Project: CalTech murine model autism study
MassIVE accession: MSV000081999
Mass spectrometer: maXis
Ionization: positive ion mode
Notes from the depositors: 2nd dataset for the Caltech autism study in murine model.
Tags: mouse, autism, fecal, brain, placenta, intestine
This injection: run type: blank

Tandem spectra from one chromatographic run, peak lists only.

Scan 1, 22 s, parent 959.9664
- abundant [>25%]: 959.966,957.995
- less abundant [5-25%]: 261.972,642.467,215.949,175.026,355.909,581.953,736.366,563.789,165.057,923.002,471.544,411.936,693.941,717.643,742.942,952.676,579.336,657.703,948.846,765.818,781.691,448.984,741.578,771.600,468.713,907.898

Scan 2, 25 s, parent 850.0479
- abundant [>25%]: 808.002
- less abundant [5-25%]: 675.982,809.002,245.934,610.951,451.954,391.786,583.988,563.958,319.931,623.708,682.979,655.977,359.940,808.246
- low abundance [<5%]: 754.969,676.968,565.976,710.000,234.995,247.939,760.035,552.803,692.727,693.962,523.009,201.999,656.987

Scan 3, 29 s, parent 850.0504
- abundant [>25%]: 807.999
- less abundant [5-25%]: 850.043,675.973,676.014,431.943,245.940,338.915,645.785,648.813,225.933,602.881
- low abundance [<5%]: 227.957,339.940,727.619,115.033,563.938,845.511,735.938,808.996,668.602,705.102,583.940,627.984,165.940,237.949,599.766,791.012,472.938

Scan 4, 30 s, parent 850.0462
- abundant [>25%]: 808.002,850.050
- less abundant [5-25%]: 809.011,543.962,523.967,221.964,676.005,342.001,227.927,140.057,230.739,563.966,302.988,319.931,718.953,359.936
- low abundance [<5%]: 565.968,228.907,391.949,548.715,216.954,563.910,680.836,746.801,769.886,176.996,324.921,469.954

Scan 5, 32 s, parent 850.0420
- abundant [>25%]: 808.000,850.047
- less abundant [5-25%]: 675.975,808.983,807.904
- low abundance [<5%]: 320.933,254.977,635.955,760.111,267.907,479.143,514.871,619.724,655.541,790.096,344.988,451.960,516.686,248.909,383.949,523.955,539.935,693.861,204.014,573.787,676.979,808.921,811.008

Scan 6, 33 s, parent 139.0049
- abundant [>25%]: 139.004
- less abundant [5-25%]: 116.983,97.990,134.995,116.917,79.020,128.025,123.048,120.994
- low abundance [<5%]: 129.975

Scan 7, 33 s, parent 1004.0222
- abundant [>25%]: 943.986,945.002
- less abundant [5-25%]: 868.601,913.022,943.917,86.059,519.982,541.286,723.044,812.206,906.939,831.773,946.981,943.864,642.666,488.079,933.517,442.849,943.561,943.819,370.886,502.768,618.693,740.721,783.914,653.267
- low abundance [<5%]: 603.734,904.747

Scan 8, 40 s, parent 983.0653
- abundant [>25%]: 922.008
- less abundant [5-25%]: 923.027,624.253,789.994,921.933,460.915,924.033,344.984,401.841,693.799,348.087,921.856,140.067,619.325,711.679,790.998,923.844,923.988,620.841,545.949,648.880,787.807,847.848,872.767,943.997,125.033,292.923
- low abundance [<5%]: 395.481

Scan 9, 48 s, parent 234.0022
- abundant [>25%]: 192.979,150.971
- less abundant [5-25%]: 191.968,193.010,130.962,174.965,133.957,148.968,173.962,189.045,131.931,172.957,209.984,142.997,167.036,195.009,208.938,228.952,191.994,217.106,130.038,206.998,174.993,190.978,210.953,154.077,204.967

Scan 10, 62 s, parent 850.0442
- abundant [>25%]: 807.991,675.977,808.997
- less abundant [5-25%]: 368.013,633.863,317.936,411.927,697.918,319.931,328.961,339.927,420.865,703.360,737.093,175.983,225.934,228.910,563.966,583.957,258.962,602.866,652.545,802.266,468.127,486.984,771.615,245.931,359.934

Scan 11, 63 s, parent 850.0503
- abundant [>25%]: 808.004,850.042
- less abundant [5-25%]: 809.007,543.955,675.991,175.995,674.213,413.897,429.947,663.541,715.385,246.921,452.939,740.525,807.845,441.997,807.750,227.925,455.844,129.047,614.736,164.955,655.976,678.982,721.801
- low abundance [<5%]: 382.793,388.991,808.882

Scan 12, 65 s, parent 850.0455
- abundant [>25%]: 808.003,850.045
- less abundant [5-25%]: 808.994,389.113,810.000,299.920,416.754,523.946,604.709,230.927,254.973,808.876,460.980,694.686,237.977,253.983,245.944,675.971,676.987,357.953
- low abundance [<5%]: 440.980,726.636,670.871,697.043,317.944,739.085,234.962,564.965

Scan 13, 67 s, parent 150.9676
- abundant [>25%]: 150.968,132.960
- less abundant [5-25%]: 132.004,142.952,148.011,89.054,85.961,138.126,148.970,122.105,90.976,121.006
- low abundance [<5%]: 104.042

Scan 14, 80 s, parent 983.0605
- abundant [>25%]: 922.004
- less abundant [5-25%]: 790.004,921.933,923.077,980.004,779.760,130.998,876.670,943.987,159.079,321.935,923.031,565.966,922.181,454.921
- low abundance [<5%]: 466.545,576.752,878.722,675.984,677.955,237.959,467.661,922.980,572.725,935.991,816.267,737.911,980.286

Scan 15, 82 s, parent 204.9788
- abundant [>25%]: 176.982,195.014,180.997
- less abundant [5-25%]: 158.975,175.982,150.969,181.027,143.997,162.993,139.998,168.980,178.979,118.942,84.957,98.973,158.010,199.014,159.013,168.923,187.132,116.985,159.000,140.964,168.946,180.926,176.023,121.964
- low abundance [<5%]: 183.023

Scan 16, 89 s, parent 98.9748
- abundant [>25%]: 98.975,87.003

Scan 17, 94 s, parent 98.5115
- abundant [>25%]: 87.006,96.007,86.003

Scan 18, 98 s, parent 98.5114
- abundant [>25%]: 87.004,96.011,77.998
- less abundant [5-25%]: 90.948

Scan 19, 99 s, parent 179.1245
- abundant [>25%]: 119.049,179.124
- less abundant [5-25%]: 91.057,177.155,105.055,157.971

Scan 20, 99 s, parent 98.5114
- abundant [>25%]: 87.003,96.011

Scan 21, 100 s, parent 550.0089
- abundant [>25%]: 526.992,133.972
- less abundant [5-25%]: 115.960,319.934,453.124,299.901,413.114,527.500,360.924,207.963,360.908,470.693,488.832,538.501,387.170,467.214,468.432,113.960,169.095,464.181,527.990,364.429,432.059,547.778,169.905,433.934,548.266,409.014

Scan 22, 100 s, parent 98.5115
- abundant [>25%]: 87.004,96.009,77.996
- less abundant [5-25%]: 96.122

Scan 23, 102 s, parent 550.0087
- abundant [>25%]: 526.993,133.969
- less abundant [5-25%]: 115.957,547.777,526.503,247.930,477.528,527.533,151.978,244.927,319.932,527.502,128.081,111.976,256.142,493.585,482.731,352.056,366.165,548.219,426.880,538.498,205.084,527.991,379.041,258.958,538.639,144.069

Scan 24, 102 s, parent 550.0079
- abundant [>25%]: 526.992,527.493
- less abundant [5-25%]: 115.958,526.499,538.499,133.968,531.510,342.915,527.996,189.092,419.709,495.913,540.512,285.155,538.009,475.251
- low abundance [<5%]: 201.005,380.099,470.985,319.085,528.493,329.110,336.020,395.464,485.250,541.520,118.956,409.123

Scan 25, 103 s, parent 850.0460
- abundant [>25%]: 808.001,850.043
- less abundant [5-25%]: 809.007,185.960,530.636,234.956,175.839,563.990,680.762,330.078,299.930,215.064,775.928,675.976,399.209,173.995,245.945,384.160,815.142,182.964,297.143,558.740,625.207,484.225,562.667,730.521,794.551,296.069

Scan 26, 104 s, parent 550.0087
- abundant [>25%]: 526.994
- less abundant [5-25%]: 527.494,538.509,133.969,540.510,286.140,382.706,157.095,115.960,526.495,493.236,495.479,548.013,129.100,202.955,342.179,424.037,151.984,245.943,275.993,527.938,172.107,285.127,324.122,453.958,537.514,74.933,212.141

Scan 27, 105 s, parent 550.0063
- abundant [>25%]: 526.992
- less abundant [5-25%]: 527.489,133.969,538.496,115.957,321.925,229.928,151.981,539.992,527.991,433.941,184.952,537.507
- low abundance [<5%]: 531.494,503.275,421.133,525.994,526.506,185.951,538.994,319.933,448.200,267.080,540.490,528.492,547.719,157.091,271.151

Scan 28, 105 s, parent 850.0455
- abundant [>25%]: 808.000
- less abundant [5-25%]: 808.987,563.963,583.549,675.985,720.567,391.932,622.301,693.985,702.460,248.923,655.969,359.945,816.851,302.972,349.088,320.928,211.197,420.439,497.194,521.972,556.260,565.543,770.207,772.262,837.319,247.926,353.058

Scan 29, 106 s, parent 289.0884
- abundant [>25%]: 289.086
- less abundant [5-25%]: 168.982,189.006,230.985,218.962,241.096,211.949,245.965,115.957,210.989,190.969,169.979,207.008,176.985,267.876,271.978,138.921,238.895,254.945
- low abundance [<5%]: 190.869,284.899,198.001

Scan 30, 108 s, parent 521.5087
- abundant [>25%]: 498.495,507.494,318.131
- less abundant [5-25%]: 508.007,498.999,498.757,470.415,429.978,136.062,231.100,460.977,519.077,251.113,115.960,355.210,145.098,425.391,130.093,283.960,412.230,472.043,505.200,519.723,262.027,185.950,357.131,414.194,426.810

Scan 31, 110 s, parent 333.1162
- abundant [>25%]: 333.115
- less abundant [5-25%]: 241.014,183.018,306.999,228.063,116.068,278.030,202.852,115.056,162.036,201.245,275.107,164.995,247.049,269.006,312.993,309.914,331.263,277.025,283.870,102.972,248.986,252.998,303.047,311.011,251.038
- low abundance [<5%]: 309.141,314.082

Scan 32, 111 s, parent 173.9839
- abundant [>25%]: 173.983,155.971
- less abundant [5-25%]: 150.969,149.941,113.003,151.935,155.046,156.982,129.091,155.104,133.968,171.017,142.953,169.948,132.960,150.942,149.982,123.073

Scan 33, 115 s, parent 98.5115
- abundant [>25%]: 96.011
- less abundant [5-25%]: 86.002,86.871

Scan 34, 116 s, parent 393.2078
- abundant [>25%]: 393.211
- less abundant [5-25%]: 335.168,314.020,311.148,285.891,391.132,384.085,172.065,265.996,135.078,374.181,142.950,244.125
- low abundance [<5%]: 149.024,145.958,164.063,97.027,209.141,185.164,391.182,135.003,272.937,326.961,343.096,189.089,295.999,332.137,255.072

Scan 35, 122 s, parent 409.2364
- abundant [>25%]: 409.237
- less abundant [5-25%]: 110.071,86.096,120.080,129.100,340.195,245.133,216.136,209.101,181.108,217.136,322.179,358.213,218.138,403.247,261.162,323.190,297.964
- low abundance [<5%]: 359.863,226.125,191.091,233.163,332.198,340.228,406.828,262.166,148.084,202.013

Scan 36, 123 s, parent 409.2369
- abundant [>25%]: 409.238
- less abundant [5-25%]: 86.093,84.082,233.165,120.080,181.109,217.128
- low abundance [<5%]: 209.105,132.098,110.069,393.222,136.089,342.691,218.136,261.160,321.142,322.187,407.666,260.188,189.090,245.131,406.764,399.729,157.132,390.162,129.101,278.011,271.975

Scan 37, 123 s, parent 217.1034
- abundant [>25%]: 217.104
- less abundant [5-25%]: 173.984,150.973,132.955,192.977,184.927,151.935,90.946,174.949,191.999,197.002
- low abundance [<5%]: 191.926,193.978,155.974

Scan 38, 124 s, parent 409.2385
- abundant [>25%]: 409.235
- less abundant [5-25%]: 86.099,110.072,301.006,404.179,233.164,250.979,354.096,353.023,217.083,358.182,345.929,406.703,83.060,310.963,340.200,403.195,312.983,166.946,221.057,375.718,129.101,84.080,397.218,133.070,245.046,314.992,333.221

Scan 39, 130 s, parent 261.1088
- abundant [>25%]: 261.109
- less abundant [5-25%]: 195.015,237.110,116.981,183.135,245.074,184.945,248.890
- low abundance [<5%]: 259.128,83.020,228.000,237.901,130.044,242.142,221.983,239.045

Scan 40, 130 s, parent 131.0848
- abundant [>25%]: 131.086
- less abundant [5-25%]: 86.095,91.053,114.057,84.079,113.961,129.068

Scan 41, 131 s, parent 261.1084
- abundant [>25%]: 261.109
- less abundant [5-25%]: 98.974,248.019,105.064,159.005,195.978,195.022,242.169,192.005,219.030

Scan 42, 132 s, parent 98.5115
- abundant [>25%]: 96.009
- less abundant [5-25%]: 87.006,91.936

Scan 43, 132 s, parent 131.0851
- abundant [>25%]: 131.085
- less abundant [5-25%]: 86.094,113.962,128.032,84.082,90.949,116.060,129.071,95.049,98.973,104.058

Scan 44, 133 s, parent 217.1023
- abundant [>25%]: 217.104
- less abundant [5-25%]: 174.961,192.978,173.994,159.013,165.000,201.148,187.063,150.970,157.014,174.993,176.029,183.017,121.101,173.081
- low abundance [<5%]: 100.993,129.992,155.034,167.030,183.102,132.955,204.988

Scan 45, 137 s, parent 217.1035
- abundant [>25%]: 217.103,173.983
- less abundant [5-25%]: 151.982,146.972,160.985,133.927,150.991,155.974,95.008,187.113,132.973,168.980,177.089,193.961,142.088,174.952,177.011,211.047,192.938,192.966,169.991
- low abundance [<5%]: 136.966

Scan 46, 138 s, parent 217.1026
- abundant [>25%]: 217.103
- less abundant [5-25%]: 132.962,158.012,181.040,209.922,174.987,192.991,150.966,157.084,174.952
- low abundance [<5%]: 98.975,151.890,164.094,111.115,209.023,155.965,133.929,191.895,142.999,167.952

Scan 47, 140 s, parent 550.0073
- abundant [>25%]: 526.995,527.481
- less abundant [5-25%]: 538.500,527.997,115.958,506.677,525.991,544.421,526.466,243.985,461.230,502.219,130.050,314.178,382.701,113.956
- low abundance [<5%]: 130.936,540.466,391.005,454.087,526.533,388.910,227.965,447.967,474.211,517.988,541.494,345.022

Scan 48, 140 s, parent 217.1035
- abundant [>25%]: 217.105,132.958
- less abundant [5-25%]: 105.031,194.992,165.050,169.945,201.134,129.997,158.009,131.972,173.987,176.939,126.949,177.017,147.032,150.951,151.940
- low abundance [<5%]: 132.993,194.964

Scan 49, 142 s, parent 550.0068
- abundant [>25%]: 526.993
- less abundant [5-25%]: 538.503,526.511,527.493,528.002,133.968,115.959,434.895,228.916,151.982,293.029,310.054,487.025,195.027,511.437,535.462,197.004,451.992
- low abundance [<5%]: 96.013,529.482,166.026,442.474,469.076,367.019,445.011,211.142,296.905,394.750

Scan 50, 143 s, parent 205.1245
- abundant [>25%]: 205.124
- less abundant [5-25%]: 134.051,132.089,181.121,149.060,131.002,98.975,181.990,172.022,188.120

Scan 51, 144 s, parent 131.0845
- abundant [>25%]: 131.083
- less abundant [5-25%]: 119.018,91.057,90.902,84.082
